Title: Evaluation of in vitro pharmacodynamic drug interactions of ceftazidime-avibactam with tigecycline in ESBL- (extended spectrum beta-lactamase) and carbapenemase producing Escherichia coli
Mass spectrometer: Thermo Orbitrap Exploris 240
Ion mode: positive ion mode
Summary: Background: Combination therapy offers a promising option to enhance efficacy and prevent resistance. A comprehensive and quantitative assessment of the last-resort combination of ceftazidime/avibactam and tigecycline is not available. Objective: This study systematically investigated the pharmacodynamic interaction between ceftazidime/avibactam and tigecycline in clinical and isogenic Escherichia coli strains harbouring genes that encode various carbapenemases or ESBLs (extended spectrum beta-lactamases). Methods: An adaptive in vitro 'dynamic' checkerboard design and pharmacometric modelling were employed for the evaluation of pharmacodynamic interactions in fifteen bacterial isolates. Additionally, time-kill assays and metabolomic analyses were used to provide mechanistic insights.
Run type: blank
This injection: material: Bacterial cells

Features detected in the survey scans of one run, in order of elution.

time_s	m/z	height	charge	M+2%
936	123.103	1.3e4	-	-
937	490.817	4.0e4	-	-
937	73.076	2.6e4	-	-
937	210.160	1.5e4	-	-
937	492.816	1.5e4	-	-
937	186.956	1.3e4	-	-
937	182.129	1.3e4	-	-
938	140.070	3.1e4	-	-
938	309.227	2.4e4	-	-
938	504.833	2.2e4	-	-
938	231.074	1.6e4	-	-
938	508.827	1.5e4	-	-
939	88.076	1.0e5	-	-
940	74.060	2.4e5	-	-
940	84.081	1.6e5	-	-
940	353.586	1.6e4	-	-
940	194.129	1.5e4	-	-
941	87.092	1.4e4	-	-
941	213.087	1.3e4	-	-
942	259.165	1.3e4	-	-
942	147.084	1.3e4	-	-
942	269.107	1.8e4	-	-
942	233.078	1.4e4	-	-
942	241.031	1.3e4	-	-
942	198.132	1.2e4	-	-
943	80.948	1.8e4	-	-
943	146.165	1.7e4	-	-
943	184.133	1.6e4	-	-
944	245.149	1.5e4	-	-
945	135.084	1.4e4	-	-
945	291.134	1.3e4	-	-
946	84.081	1.7e5	-	-
946	140.070	3.4e4	-	-
946	152.118	3.1e4	-	-
946	163.098	1.7e4	-	-
946	559.517	1.4e4	-	-
947	106.050	1.1e5	-	-
947	184.152	1.3e4	-	-
948	104.107	5.7e4	-	-
948	178.097	1.5e4	-	-
949	100.076	1.7e5	1	-
949	680.479	1.4e4	-	-
950	74.060	2.3e5	1	-
950	164.082	1.5e4	-	-
951	182.137	1.8e4	-	-
951	180.077	1.7e4	-	-
951	242.158	1.4e4	-	-
951	184.108	1.4e4	-	-
951	236.122	1.3e4	-	-
951	143.959	1.3e4	-	-
951	299.889	1.2e4	-	-
952	84.081	1.8e5	1	-
952	134.081	1.6e5	-	-
952	252.134	1.5e4	-	-
952	224.095	1.3e4	-	-
953	116.074	2.0e4	-	-
953	192.138	1.3e4	-	-
953	270.192	1.3e4	-	-
954	279.170	1.7e4	-	-
954	494.811	7.8e4	-	-
954	208.108	1.9e4	-	-
954	127.123	1.8e4	-	-
954	492.816	1.5e4	-	-
954	467.801	1.5e4	-	-
955	131.053	1.6e4	-	-
956	84.081	1.8e5	-	-
956	236.139	1.6e4	-	-
957	134.081	1.5e5	-	-
957	527.849	3.4e4	-	-
957	109.076	3.0e4	-	-
957	342.202	1.3e4	-	-
957	336.311	1.2e4	-	-
958	74.096	3.4e5	-	-
958	195.123	1.5e5	-	-
958	221.103	1.6e4	-	-
958	176.082	1.3e4	-	-
958	186.112	1.3e4	-	-
958	204.142	1.3e4	-	-
959	195.113	5.1e4	-	-
959	152.947	1.2e4	-	-
960	122.078	1.6e4	-	-
960	122.084	1.4e4	-	-
960	216.123	1.3e4	-	-
961	100.076	1.8e5	-	-
961	110.060	2.4e4	-	-
962	169.061	1.5e4	-	-
962	105.074	1.3e4	-	-
962	213.087	1.2e4	-	-
963	250.177	1.6e4	-	-
963	316.223	1.5e4	-	-
963	664.456	1.5e4	-	-
963	163.086	1.3e4	-	-
964	103.123	1.5e5	-	-
964	319.284	1.4e4	-	-
964	188.092	1.4e4	-	-
965	101.107	1.9e4	-	-
965	142.122	1.4e4	-	-
966	120.065	4.2e5	-	-
967	277.154	1.5e4	-	-
967	212.111	1.3e4	-	-
